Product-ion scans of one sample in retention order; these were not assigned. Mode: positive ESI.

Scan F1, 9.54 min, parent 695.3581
679.8353 8
663.6951 8
641.2999 8
540.8420 7
524.8102 10
461.2612 59
460.2563 100
434.2572 7
294.2355 9
251.8570 8
185.9899 8
149.0256 7
105.8583 8
91.1091 8

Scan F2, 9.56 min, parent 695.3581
678.3099 17
677.3026 17
637.4269 44
635.0691 13
613.1918 41
610.3452 34
555.0308 12
505.3440 38
504.3085 70
503.1519 27
502.3498 49
461.3413 48
460.2449 100
365.2024 11

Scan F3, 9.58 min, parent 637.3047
581.2181 93
525.1655 32
469.0640 25
449.1187 9
413.0097 14
393.0531 100
363.1456 7
336.9844 29
307.0214 5

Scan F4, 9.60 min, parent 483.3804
466.3792 23
465.2845 100
456.3718 5
438.9617 6
426.3417 6
425.2348 32
424.3763 16
423.2165 13
409.2853 6
402.1712 7
401.1259 21
399.0332 15
398.1558 10
342.2837 7

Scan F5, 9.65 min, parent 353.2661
335.2499 100
317.3053 25
313.0796 10
309.1247 24
307.2266 17
297.1920 24
295.2570 23
294.2740 16
270.8230 11
261.2771 14
237.2798 16
161.1907 11
153.1250 9
129.0001 12

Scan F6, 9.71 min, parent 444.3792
429.2137 26
427.3799 54
426.4082 100
400.3745 19
387.3584 28
386.4415 51
384.3836 84
363.9298 18
363.0810 35
361.0138 17
359.1910 71
330.3786 14
285.0535 34
171.1688 17

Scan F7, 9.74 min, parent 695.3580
677.6776 47
669.2411 22
651.2614 39
638.3787 24
635.3951 31
634.0637 27
614.1282 45
613.1749 81
611.2484 54
610.3685 100
569.0148 23
492.4670 23
461.2837 32
440.9875 23

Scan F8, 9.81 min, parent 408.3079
408.3038 26
390.2987 10
268.1790 16
267.1756 44
266.1725 54
250.1779 100
249.1659 20
248.1623 30
221.1750 13
206.1508 12
178.1197 12
164.1048 11
150.0894 8
128.9533 13

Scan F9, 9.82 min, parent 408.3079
406.2716 15
362.2903 63
334.3537 8
294.0877 6
267.1090 5
266.1240 78
250.1315 100
249.1278 30
248.1710 10
222.1319 22
221.1202 86
220.1461 18

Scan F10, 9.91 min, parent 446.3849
431.1819 17
430.0565 100
429.1529 26
428.3247 43
419.1858 8
410.2019 11
389.0646 16
387.0430 31
365.0916 14
364.0124 11
362.1604 10
360.9636 44
300.6959 10
129.0010 9

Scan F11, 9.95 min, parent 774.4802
757.5960 55
756.6456 52
754.3032 40
752.4796 33
731.3326 26
730.5905 26
729.9326 35
716.5029 62
715.2894 100
703.4711 26
693.3655 33
690.1215 53
688.9940 95
546.9735 32

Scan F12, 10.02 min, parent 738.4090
720.6245 4
656.2462 5
654.2545 4
653.0838 11
549.2922 33
548.2878 100

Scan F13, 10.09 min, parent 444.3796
429.1541 43
427.3656 44
426.0888 88
387.2206 79
386.1525 64
385.3119 37
384.3216 33
359.8857 34
359.0809 35
311.3529 100
185.1345 55
175.0664 56
174.0569 53
173.0394 57

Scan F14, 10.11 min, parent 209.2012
192.2088 6
191.0626 100
167.0460 46
152.1128 13
151.1911 8
149.0085 81
139.1093 50
133.1670 3
125.0186 4
124.1663 3
121.0894 12

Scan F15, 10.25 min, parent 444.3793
429.2223 47
427.4249 100
400.2103 16
387.1445 37
386.4211 18
384.1122 28
365.3994 17
362.9197 21
359.9045 16
359.0709 53
348.9923 19
311.3607 39
308.0376 15
285.3006 20

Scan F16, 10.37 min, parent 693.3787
693.3785 100
676.5481 40
675.3963 22
674.3328 14
649.4492 15
636.0084 23
635.2729 22
634.0786 14
633.1769 12
611.9525 11
611.0923 45
609.1081 21
608.0493 27
589.6505 13

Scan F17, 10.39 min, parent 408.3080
399.0866 16
390.4297 27
362.3529 96
350.3424 27
348.0860 19
327.0799 38
323.1298 25
294.2681 26
266.2771 100
250.2535 42
249.1620 29
222.2325 18
221.2183 82
220.2733 43

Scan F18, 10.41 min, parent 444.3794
429.1642 64
427.2060 48
426.2757 61
408.4262 29
402.2196 38
384.9464 58
363.3759 28
360.2360 39
346.1954 25
311.3516 100
310.1593 29
291.2407 26
288.0280 30
257.1951 34

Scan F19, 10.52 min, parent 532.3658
465.7002 5
371.1622 12
368.7371 6
295.3665 6
213.1248 100
212.1701 5
191.1431 58
184.8885 7
147.0803 5
128.9533 41
122.0712 18

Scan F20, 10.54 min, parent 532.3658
521.7856 13
515.3784 100
514.2913 23
491.1048 16
488.8266 17
474.3217 24
473.2611 38
472.2388 51
470.9977 13
448.1364 33
447.0131 39
371.3067 22
365.0039 13
213.2379 44

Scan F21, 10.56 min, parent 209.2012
192.1828 13
190.9756 100
182.2112 66
181.1268 6
167.0087 49
153.0881 15
151.1928 10
149.8347 8
148.9783 86
139.0927 57

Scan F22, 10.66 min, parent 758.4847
741.5261 32
740.4449 45
731.3904 52
700.4052 50
690.9017 24
677.3041 65
676.1367 59
674.2142 70
673.1589 100
568.3546 27
503.1639 61
480.3973 28
357.3810 28
281.0686 50

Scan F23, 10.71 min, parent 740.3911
740.3832 100
723.4639 17
683.2710 10
682.1108 8
681.1094 6
680.3771 6
659.2598 7
655.9242 11
655.0904 16
654.0896 9
550.2504 41
549.3356 20
548.2482 11
309.2867 6

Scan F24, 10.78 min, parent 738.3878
721.5397 9
720.6312 15
694.0895 14
680.3857 10
679.1578 8
678.2403 12
656.9752 12
656.2077 14
653.9681 12
653.0746 19
548.3002 100
520.2983 75
453.4528 11
302.0832 32

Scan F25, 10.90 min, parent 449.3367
433.1275 17
432.0875 27
431.4066 100
408.1933 11
393.2086 15
391.4106 13
389.3122 15
368.0650 14
367.1497 15
365.0013 18
364.2529 28
291.2713 21
290.2561 13
129.0039 30

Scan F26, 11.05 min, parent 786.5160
770.4470 25
769.4590 30
768.0881 50
743.0428 27
728.5540 44
727.3134 60
726.3644 19
705.3506 57
704.3055 100
702.1447 64
701.2590 84
601.6725 42
568.1143 39
433.2427 21

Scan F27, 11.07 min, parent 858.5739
840.5172 100
833.5610 37
814.5469 34
800.6488 37
799.3841 33
776.7017 92
774.0773 35
773.2149 56
771.5532 80
713.5042 26
582.1569 43
364.0756 84
308.0620 44
252.1320 40

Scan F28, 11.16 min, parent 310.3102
293.2511 33
265.2638 36
254.2867 47
247.1844 100
240.1992 66
226.1676 53
212.1766 53
198.1564 68
184.1703 50
170.1256 62
156.0747 62
142.0458 75
128.1094 64
114.0629 40

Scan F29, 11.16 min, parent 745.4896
633.2792 7
558.3201 6
380.8696 7
357.1471 26
329.2493 8
318.1919 5
298.9760 5
283.8773 5
274.9101 7
246.0138 5
235.9025 5
219.1743 50
184.0734 100
128.9532 17

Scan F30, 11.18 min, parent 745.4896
728.4764 32
727.8054 28
715.0071 5
701.5677 7
700.2646 4
689.3234 5
687.4088 19
663.3890 43
661.2535 5
660.3917 11
439.0137 7
219.1763 100
203.1565 9
183.9959 8

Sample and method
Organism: Homo sapiens
Instrument: LTQ Orbitrap Velos
This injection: method: positive ion mode lipidomics, LC-MS/MS; strain: Huh7 cell line; time: 48 h post infection; material: cultured cells (lipid extract); treatment: mock infection
Data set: A global lipid map defines a network essential for Zika virus replication
